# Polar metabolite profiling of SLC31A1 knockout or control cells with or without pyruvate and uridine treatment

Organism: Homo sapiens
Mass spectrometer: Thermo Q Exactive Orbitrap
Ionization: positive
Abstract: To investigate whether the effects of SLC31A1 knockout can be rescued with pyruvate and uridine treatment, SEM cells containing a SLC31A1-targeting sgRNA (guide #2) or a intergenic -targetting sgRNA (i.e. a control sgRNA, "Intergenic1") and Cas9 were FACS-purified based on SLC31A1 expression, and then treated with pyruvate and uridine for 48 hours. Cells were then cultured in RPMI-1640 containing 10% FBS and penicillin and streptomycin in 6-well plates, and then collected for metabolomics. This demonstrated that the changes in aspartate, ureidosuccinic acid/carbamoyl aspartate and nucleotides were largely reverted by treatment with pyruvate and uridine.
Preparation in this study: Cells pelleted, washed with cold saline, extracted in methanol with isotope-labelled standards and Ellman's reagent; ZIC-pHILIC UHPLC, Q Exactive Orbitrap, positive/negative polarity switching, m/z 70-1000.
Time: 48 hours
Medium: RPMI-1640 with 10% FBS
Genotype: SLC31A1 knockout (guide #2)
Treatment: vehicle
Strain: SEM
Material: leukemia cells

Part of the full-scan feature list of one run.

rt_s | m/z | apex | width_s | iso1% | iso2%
529 | 234.061 | 1.0e5 | 37 | - | -
529 | 203.055 | 8.4e4 | 6 | - | -
529 | 286.113 | 7.9e4 | 10 | - | -
529 | 352.086 | 6.5e4 | 13 | - | -
529 | 403.096 | 5.8e4 | 15 | - | -
530 | 486.071 | 3.6e5 | 21 | 19 | -
530 | 374.129 | 2.9e5 | 12 | - | -
530 | 399.011 | 2.9e5 | 27 | 27 | -
530 | 264.071 | 2.4e5 | 21 | - | -
530 | 400.143 | 2.3e5 | 38 | - | -
530 | 414.059 | 1.3e5 | 15 | - | -
530 | 736.096 | 1.1e5 | 9 | - | -
530 | 552.101 | 9.7e4 | 10 | - | -
530 | 195.069 | 7.5e4 | 13 | - | -
530 | 460.076 | 7.0e4 | 25 | - | -
530 | 144.029 | 5.8e4 | 9 | - | -
531 | 237.006 | 2.0e5 | 19 | - | -
531 | 584.067 | 1.8e5 | 10 | - | -
531 | 270.054 | 1.4e5 | 27 | - | -
531 | 258.054 | 1.4e5 | 38 | - | -
531 | 458.085 | 1.2e5 | 24 | - | -
531 | 92.016 | 1.1e5 | 15 | - | -
531 | 205.082 | 1.1e5 | 22 | - | -
531 | 101.060 | 7.0e4 | 15 | - | -
533 | 206.066 | 3.6e5 | 16 | - | -
533 | 97.026 | 3.3e5 | 10 | - | -
533 | 98.984 | 2.9e5 | 9 | - | -
533 | 324.091 | 2.8e5 | 41 | - | -
533 | 218.066 | 2.6e5 | 36 | - | -
533 | 288.069 | 2.4e5 | 19 | - | -
533 | 408.112 | 2.2e5 | 44 | - | -
533 | 531.092 | 1.8e5 | 16 | - | -
533 | 87.016 | 1.6e5 | 10 | - | -
533 | 390.101 | 1.6e5 | 38 | - | -
533 | 373.074 | 1.4e5 | 49 | - | -
533 | 338.085 | 1.4e5 | 34 | - | -
533 | 442.117 | 1.3e5 | 37 | - | -
533 | 364.988 | 1.3e5 | 10 | - | -
533 | 119.035 | 1.2e5 | 6 | - | -
533 | 112.023 | 1.1e5 | 9 | - | -
533 | 137.059 | 1.1e5 | 10 | - | -
533 | 381.101 | 1.0e5 | 15 | - | -
533 | 320.060 | 1.0e5 | 9 | - | -
533 | 405.112 | 7.7e4 | 13 | - | -
533 | 182.057 | 7.7e4 | 6 | - | -
533 | 171.055 | 5.9e4 | 7 | - | -
534 | 95.013 | 3.4e5 | 18 | - | -
534 | 130.044 | 3.2e5 | 7 | - | -
534 | 370.050 | 2.0e5 | 15 | - | -
534 | 178.123 | 9.4e4 | 13 | - | -
534 | 316.058 | 9.1e4 | 18 | - | -
534 | 119.081 | 6.9e4 | 15 | - | -
536 | 147.069 | 3.9e5 | 6 | - | -
536 | 72.081 | 3.7e5 | 16 | - | -
536 | 335.091 | 3.0e5 | 37 | - | -
536 | 551.073 | 1.8e5 | 13 | - | -
536 | 276.998 | 1.8e5 | 21 | - | -
536 | 248.035 | 1.5e5 | 16 | - | -
536 | 693.129 | 1.3e5 | 34 | - | -
536 | 146.980 | 1.2e5 | 47 | - | -
536 | 323.060 | 1.1e5 | 13 | - | -
536 | 277.074 | 1.1e5 | 19 | - | -
536 | 159.029 | 9.3e4 | 18 | - | -
536 | 486.144 | 8.8e4 | 43 | - | -
536 | 101.017 | 8.7e4 | 22 | - | -
536 | 132.102 | 6.6e4 | 10 | - | -
536 | 229.118 | 6.1e4 | 6 | - | -
537 | 144.982 | 2.8e5 | 56 | - | -
537 | 428.138 | 2.8e5 | 37 | - | -
537 | 329.144 | 1.1e5 | 22 | - | -
537 | 351.056 | 1.1e5 | 13 | - | -
537 | 126.025 | 1.0e5 | 27 | - | -
537 | 165.113 | 8.3e4 | 41 | - | -
539 | 131.047 | 4.2e5 | 13 | - | -
539 | 85.052 | 1.7e5 | 16 | - | -
539 | 430.063 | 1.7e5 | 19 | - | -
539 | 73.789 | 1.5e5 | 10 | - | -
539 | 435.018 | 1.3e5 | 18 | - | -
539 | 507.126 | 1.1e5 | 10 | - | -
539 | 351.042 | 1.0e5 | 7 | - | -
539 | 273.071 | 1.0e5 | 21 | - | -
539 | 379.133 | 8.4e4 | 22 | - | -
539 | 344.096 | 7.7e4 | 21 | - | -
540 | 416.066 | 4.2e5 | 28 | 29 | -
540 | 339.069 | 2.7e5 | 36 | - | -
540 | 321.079 | 1.6e5 | 22 | - | -
540 | 848.125 | 1.6e5 | 15 | - | -
540 | 225.039 | 1.5e5 | 18 | - | -
540 | 391.017 | 1.4e5 | 30 | - | -
540 | 259.092 | 1.1e5 | 34 | - | -
542 | 130.090 | 3.6e5 | 6 | - | -
542 | 130.056 | 3.5e5 | 10 | - | -
542 | 347.058 | 3.3e5 | 24 | - | -
542 | 327.070 | 2.0e5 | 24 | - | -
542 | 429.058 | 1.7e5 | 24 | - | -
542 | 460.053 | 1.6e5 | 31 | - | -
542 | 416.086 | 1.6e5 | 24 | - | -
542 | 385.072 | 9.3e4 | 21 | - | -
542 | 377.027 | 8.3e4 | 21 | - | -
542 | 231.050 | 7.0e4 | 9 | - | -
543 | 147.125 | 1.7e5 | 9 | - | -
543 | 414.123 | 1.6e5 | 43 | - | -
543 | 375.051 | 8.4e4 | 21 | - | -
543 | 386.128 | 8.0e4 | 19 | - | -
543 | 451.106 | 6.7e4 | 15 | - | -
545 | 157.061 | 3.8e5 | 9 | - | -
545 | 245.076 | 3.8e5 | 15 | - | -
545 | 291.082 | 2.5e5 | 31 | - | -
545 | 281.061 | 2.5e5 | 38 | - | -
545 | 231.061 | 1.3e5 | 10 | - | -
545 | 190.119 | 1.1e5 | 9 | - | -
545 | 170.045 | 1.1e5 | 44 | - | -
545 | 243.050 | 9.2e4 | 43 | - | -
545 | 205.191 | 9.2e4 | 38 | - | -
545 | 200.068 | 7.7e4 | 10 | - | -
545 | 352.122 | 7.6e4 | 21 | - | -
545 | 115.050 | 7.4e4 | 18 | - | -
545 | 366.138 | 7.1e4 | 21 | - | -
545 | 322.095 | 6.8e4 | 12 | - | -
545 | 279.159 | 6.7e4 | 10 | - | -
546 | 74.023 | 4.1e5 | 12 | - | -
546 | 123.055 | 3.1e5 | 30 | - | -
546 | 492.114 | 2.5e5 | 9 | - | -
546 | 543.167 | 2.5e5 | 15 | 42 | -
546 | 433.107 | 2.2e5 | 34 | - | -
546 | 265.111 | 1.7e5 | 53 | - | -
546 | 457.129 | 1.6e5 | 9 | - | -
546 | 301.113 | 1.3e5 | 10 | - | -
546 | 155.045 | 1.3e5 | 16 | - | -
546 | 434.096 | 1.3e5 | 24 | - | -
546 | 346.112 | 1.2e5 | 41 | - | -
546 | 253.091 | 1.0e5 | 18 | - | -
546 | 309.092 | 1.0e5 | 10 | - | -
546 | 271.043 | 9.8e4 | 33 | - | -
546 | 219.047 | 8.7e4 | 12 | - | -
546 | 418.064 | 6.5e4 | 9 | - | -
548 | 303.081 | 2.5e5 | 15 | - | -
548 | 254.087 | 1.7e5 | 12 | - | -
548 | 365.105 | 1.6e5 | 37 | - | -
548 | 195.076 | 1.2e5 | 33 | - | -
548 | 235.092 | 8.1e4 | 15 | - | -
548 | 332.096 | 7.9e4 | 19 | - | -
548 | 290.086 | 7.8e4 | 19 | - | -
549 | 200.055 | 2.4e5 | 15 | - | -
549 | 229.082 | 1.4e5 | 15 | - | -
549 | 346.062 | 1.3e5 | 27 | - | -
549 | 267.097 | 1.2e5 | 12 | - | -
549 | 308.097 | 1.2e5 | 21 | - | -
549 | 259.042 | 9.9e4 | 6 | - | -
549 | 409.096 | 9.9e4 | 22 | - | -
549 | 317.047 | 9.3e4 | 22 | - | -
549 | 430.090 | 9.3e4 | 31 | - | -
549 | 183.076 | 9.1e4 | 24 | - | -
549 | 323.143 | 8.9e4 | 12 | - | -
549 | 216.050 | 8.7e4 | 25 | - | -
549 | 361.074 | 8.5e4 | 24 | - | -
551 | 340.086 | 3.8e5 | 15 | - | -
551 | 172.060 | 3.2e5 | 24 | - | -
551 | 127.039 | 2.4e5 | 13 | - | -
551 | 380.117 | 2.2e5 | 46 | - | -
551 | 345.041 | 1.9e5 | 12 | - | -
551 | 569.143 | 1.8e5 | 21 | - | -
551 | 345.079 | 1.7e5 | 27 | - | -
551 | 329.047 | 1.6e5 | 25 | - | -
551 | 473.118 | 1.6e5 | 12 | - | -
551 | 185.056 | 9.9e4 | 10 | - | -
551 | 421.107 | 9.2e4 | 25 | - | -
551 | 364.095 | 8.5e4 | 10 | - | -
551 | 168.065 | 7.9e4 | 21 | - | -
551 | 358.097 | 7.8e4 | 18 | - | -
551 | 195.029 | 7.0e4 | 7 | - | -
551 | 368.117 | 6.5e4 | 18 | - | -
552 | 364.123 | 4.1e5 | 30 | - | -
552 | 238.092 | 3.2e5 | 28 | - | -
552 | 248.124 | 2.7e5 | 19 | - | -
552 | 316.063 | 2.5e5 | 9 | - | -
552 | 363.052 | 2.3e5 | 19 | - | -
552 | 164.055 | 2.2e5 | 36 | - | -
552 | 427.097 | 1.6e5 | 12 | - | -
552 | 96.044 | 1.2e5 | 64 | - | -
552 | 389.069 | 9.1e4 | 36 | - | -
552 | 414.103 | 9.1e4 | 19 | - | -
552 | 667.131 | 8.4e4 | 13 | - | -
552 | 480.133 | 8.2e4 | 22 | - | -
552 | 142.050 | 8.0e4 | 18 | - | -
552 | 491.100 | 6.7e4 | 18 | - | -
552 | 171.185 | 6.5e4 | 10 | - | -
554 | 291.068 | 3.3e5 | 10 | - | -
554 | 290.098 | 2.5e5 | 10 | - | -
554 | 407.080 | 1.9e5 | 18 | - | -
554 | 449.089 | 1.9e5 | 21 | - | -
554 | 376.094 | 1.2e5 | 31 | - | -
554 | 350.107 | 1.1e5 | 100 | - | -
554 | 246.060 | 9.7e4 | 18 | - | -
554 | 359.059 | 9.6e4 | 22 | - | -
555 | 302.097 | 4.1e5 | 16 | - | -
555 | 361.181 | 3.7e5 | 15 | - | -
555 | 305.086 | 1.1e5 | 25 | - | -
555 | 179.034 | 6.0e4 | 15 | - | -
555 | 309.059 | 4.7e4 | 6 | - | -
557 | 323.107 | 1.8e5 | 22 | - | -
557 | 369.052 | 1.2e5 | 27 | - | -
557 | 177.160 | 6.9e4 | 7 | - | -
557 | 435.092 | 4.6e4 | 7 | - | -
558 | 530.171 | 1.1e5 | 10 | - | -
558 | 140.126 | 7.9e4 | 24 | - | -
558 | 88.112 | 7.6e4 | 25 | - | -
558 | 128.071 | 7.1e4 | 10 | - | -
558 | 175.071 | 6.8e4 | 9 | - | -
558 | 510.144 | 6.2e4 | 10 | - | -
558 | 542.135 | 5.7e4 | 6 | - | -
560 | 494.149 | 1.5e5 | 10 | - | -
560 | 507.113 | 1.4e5 | 12 | - | -
560 | 412.040 | 1.3e5 | 10 | - | -
560 | 101.060 | 1.2e5 | 24 | - | -
560 | 384.113 | 8.7e4 | 15 | - | -
560 | 144.138 | 8.2e4 | 37 | - | -
560 | 100.075 | 7.6e4 | 16 | - | -
560 | 338.118 | 7.4e4 | 10 | - | -
560 | 234.097 | 6.1e4 | 21 | - | -
560 | 174.076 | 6.1e4 | 12 | - | -
560 | 132.102 | 5.8e4 | 9 | - | -
560 | 313.142 | 5.0e4 | 7 | - | -
561 | 295.112 | 2.1e5 | 10 | - | -
561 | 150.076 | 1.0e5 | 10 | - | -
561 | 80.049 | 9.4e4 | 12 | - | -
561 | 75.031 | 7.8e4 | 6 | - | -
561 | 158.165 | 7.6e4 | 22 | - | -
561 | 382.096 | 7.3e4 | 9 | - | -
561 | 512.160 | 6.7e4 | 12 | - | -
561 | 329.004 | 6.3e4 | 9 | - | -
561 | 358.071 | 6.3e4 | 7 | - | -
561 | 232.093 | 6.1e4 | 12 | - | -
563 | 148.068 | 3.5e5 | 9 | - | -
563 | 85.048 | 3.3e5 | 12 | - | -
563 | 130.056 | 2.1e5 | 12 | - | -
563 | 153.071 | 1.8e5 | 15 | - | -
563 | 89.055 | 1.6e5 | 12 | - | -
563 | 554.131 | 1.5e5 | 10 | - | -
563 | 143.154 | 1.4e5 | 467 | - | -
563 | 574.159 | 1.3e5 | 9 | - | -
563 | 107.065 | 1.1e5 | 9 | - | -
563 | 365.069 | 1.0e5 | 18 | - | -
563 | 371.040 | 9.6e4 | 12 | - | -
563 | 85.052 | 9.5e4 | 12 | - | -
563 | 526.140 | 9.0e4 | 10 | - | -
563 | 226.037 | 8.8e4 | 7 | - | -
563 | 470.148 | 8.7e4 | 10 | - | -
563 | 242.077 | 6.8e4 | 7 | - | -
563 | 583.158 | 6.7e4 | 7 | - | -
564 | 148.052 | 3.2e5 | 12 | - | -
564 | 537.041 | 2.5e5 | 30 | - | -
564 | 85.028 | 2.3e5 | 13 | - | -
564 | 149.066 | 2.3e5 | 15 | - | -
564 | 317.081 | 2.2e5 | 7 | - | -
564 | 177.090 | 1.3e5 | 7 | - | -
564 | 769.161 | 1.2e5 | 12 | - | -
564 | 188.092 | 1.0e5 | 19 | - | -
564 | 227.102 | 1.0e5 | 33 | - | -
564 | 470.112 | 8.2e4 | 16 | - | -
564 | 479.130 | 8.0e4 | 7 | - | -
564 | 441.133 | 6.5e4 | 10 | - | -
564 | 130.038 | 5.9e4 | 6 | - | -
564 | 79.043 | 5.5e4 | 12 | - | -
564 | 130.034 | 5.3e4 | 9 | - | -
564 | 119.089 | 4.8e4 | 12 | - | -
565 | 130.054 | 3.8e5 | 18 | - | -
565 | 148.109 | 3.7e5 | 9 | - | -
565 | 130.090 | 2.5e5 | 7 | - | -
565 | 475.047 | 2.4e5 | 7 | - | -
565 | 455.121 | 1.9e5 | 21 | - | -
565 | 238.045 | 1.5e5 | 6 | - | -
565 | 602.155 | 1.4e5 | 13 | - | -
565 | 556.147 | 1.2e5 | 16 | - | -
565 | 616.166 | 9.6e4 | 7 | - | -
565 | 146.081 | 7.5e4 | 9 | - | -
565 | 130.059 | 6.4e4 | 16 | - | -
567 | 146.165 | 1.4e5 | 40 | - | -
567 | 198.053 | 1.3e5 | 6 | - | -
568 | 399.128 | 1.7e5 | 13 | - | -
568 | 219.097 | 1.1e5 | 12 | - | -
570 | 113.107 | 3.3e5 | 346 | - | -
570 | 516.152 | 2.5e5 | 13 | - | -
570 | 80.973 | 2.5e5 | 9 | - | -
570 | 102.128 | 2.5e5 | 166 | - | -
570 | 264.047 | 1.7e5 | 19 | - | -
570 | 389.120 | 1.7e5 | 9 | - | -
570 | 401.069 | 1.4e5 | 16 | - | -
570 | 446.067 | 1.2e5 | 10 | - | -
570 | 538.135 | 1.1e5 | 7 | - | -
571 | 222.029 | 3.6e5 | 10 | - | -
571 | 660.143 | 1.4e5 | 13 | - | -
571 | 298.096 | 1.2e5 | 25 | - | -
571 | 264.054 | 7.8e4 | 6 | - | -
573 | 71.073 | 4.0e5 | 10 | - | -
573 | 166.026 | 3.9e5 | 18 | - | -
573 | 242.126 | 3.7e5 | 12 | - | -
573 | 427.104 | 3.3e5 | 10 | - | -
573 | 80.973 | 3.2e5 | 10 | - | -
573 | 114.091 | 3.1e5 | 37 | - | -
573 | 122.096 | 2.0e5 | 71 | - | -
573 | 871.193 | 2.0e5 | 10 | - | -
573 | 141.139 | 1.6e5 | 510 | - | -
573 | 76.458 | 1.5e5 | 10 | - | -
573 | 330.064 | 1.2e5 | 9 | - | -
573 | 172.133 | 1.2e5 | 43 | - | -
573 | 178.122 | 1.2e5 | 60 | - | -
573 | 340.026 | 1.1e5 | 15 | - | -
573 | 531.136 | 9.9e4 | 10 | - | -
573 | 421.334 | 8.8e4 | 24 | - | -
574 | 710.112 | 4.2e5 | 10 | - | -
574 | 130.159 | 2.1e5 | 69 | - | -
574 | 321.053 | 1.9e5 | 15 | - | -
574 | 152.047 | 1.9e5 | 36 | - | -
574 | 263.049 | 1.7e5 | 13 | - | -
574 | 75.100 | 9.2e4 | 533 | - | -
574 | 155.081 | 8.6e4 | 206 | - | -
576 | 184.058 | 3.8e5 | 21 | - | -
576 | 463.087 | 3.5e5 | 15 | - | -
576 | 184.045 | 3.2e5 | 19 | - | -
576 | 306.074 | 1.7e5 | 10 | - | -
576 | 186.052 | 1.7e5 | 18 | - | -
576 | 172.061 | 9.4e4 | 24 | - | -
577 | 111.092 | 2.9e5 | 342 | - | -
577 | 263.054 | 2.8e5 | 19 | - | -
577 | 71.073 | 2.6e5 | 18 | - | -
577 | 184.110 | 1.6e5 | 27 | - | -
577 | 184.039 | 1.4e5 | 16 | - | -
577 | 126.266 | 7.5e4 | 6 | - | -
579 | 184.100 | 2.5e5 | 27 | - | -
579 | 321.044 | 2.2e5 | 18 | - | -
579 | 462.092 | 1.2e5 | 16 | - | -
579 | 345.104 | 1.1e5 | 16 | - | -
580 | 125.038 | 5.7e4 | 9 | - | -
582 | 378.067 | 2.5e5 | 10 | - | -
582 | 429.058 | 1.3e5 | 10 | - | -
582 | 414.123 | 1.2e5 | 12 | - | -
582 | 124.039 | 8.4e4 | 34 | - | -
582 | 425.042 | 6.0e4 | 13 | - | -
583 | 356.085 | 3.9e5 | 10 | - | -
583 | 140.011 | 2.7e5 | 16 | - | -
583 | 345.033 | 1.6e5 | 6 | - | -
583 | 336.139 | 1.6e5 | 12 | - | -
583 | 196.060 | 1.5e5 | 40 | - | -
583 | 292.113 | 1.4e5 | 31 | - | -
583 | 332.097 | 1.3e5 | 19 | - | -
583 | 339.069 | 1.3e5 | 25 | - | -
583 | 376.025 | 1.0e5 | 15 | - | -
583 | 212.212 | 9.9e4 | 30 | - | -
583 | 269.099 | 9.1e4 | 328 | - | -
583 | 218.065 | 8.8e4 | 25 | - | -
583 | 137.071 | 8.7e4 | 9 | - | -
583 | 130.045 | 7.8e4 | 19 | - | -
583 | 194.085 | 7.0e4 | 24 | - | -
585 | 195.003 | 3.3e5 | 9 | - | -
585 | 128.143 | 1.6e5 | 107 | - | -
585 | 296.130 | 1.2e5 | 129 | - | -
585 | 245.076 | 1.0e5 | 24 | - | -
585 | 327.070 | 8.2e4 | 7 | - | -
585 | 444.378 | 5.4e4 | 18 | - | -
586 | 158.154 | 3.6e5 | 153 | - | -
586 | 166.062 | 1.8e5 | 19 | - | -
586 | 303.081 | 1.8e5 | 25 | - | -
586 | 320.072 | 1.8e5 | 10 | - | -
586 | 602.155 | 1.5e5 | 25 | - | -
586 | 162.055 | 1.5e5 | 37 | - | -
586 | 302.086 | 1.4e5 | 12 | - | -
586 | 558.163 | 1.4e5 | 25 | - | -
586 | 126.055 | 8.7e4 | 30 | - | -
586 | 151.096 | 7.6e4 | 12 | - | -
586 | 311.108 | 7.2e4 | 13 | - | -
586 | 292.102 | 6.7e4 | 12 | - | -
588 | 932.094 | 2.1e5 | 12 | 39 | -
588 | 600.048 | 1.6e5 | 9 | - | -
588 | 148.066 | 1.6e5 | 15 | - | -
588 | 378.101 | 1.1e5 | 72 | - | -
588 | 190.071 | 1.1e5 | 21 | - | -
588 | 425.128 | 1.0e5 | 27 | - | -
588 | 195.076 | 9.7e4 | 30 | - | -
588 | 374.106 | 9.5e4 | 28 | - | -
588 | 361.075 | 9.5e4 | 13 | - | -
588 | 178.071 | 9.3e4 | 34 | - | -
588 | 161.165 | 8.2e4 | 52 | - | -
588 | 382.133 | 5.2e4 | 22 | - | -
589 | 308.097 | 2.8e5 | 28 | - | -
589 | 173.201 | 2.5e5 | 548 | - | -
589 | 239.066 | 2.4e5 | 22 | - | -
589 | 410.127 | 2.0e5 | 49 | - | -
589 | 277.055 | 1.8e5 | 10 | - | -
589 | 148.054 | 1.6e5 | 12 | - | -
589 | 235.056 | 1.5e5 | 30 | - | -
589 | 331.065 | 1.1e5 | 24 | - | -
589 | 238.092 | 1.1e5 | 31 | - | -
589 | 211.064 | 1.1e5 | 24 | - | -
589 | 222.097 | 1.0e5 | 21 | - | -
589 | 203.102 | 9.9e4 | 12 | - | -
589 | 103.058 | 8.9e4 | 25 | - | -
589 | 146.980 | 8.3e4 | 94 | - | -
589 | 965.091 | 8.1e4 | 9 | - | -
589 | 764.030 | 6.7e4 | 10 | - | -
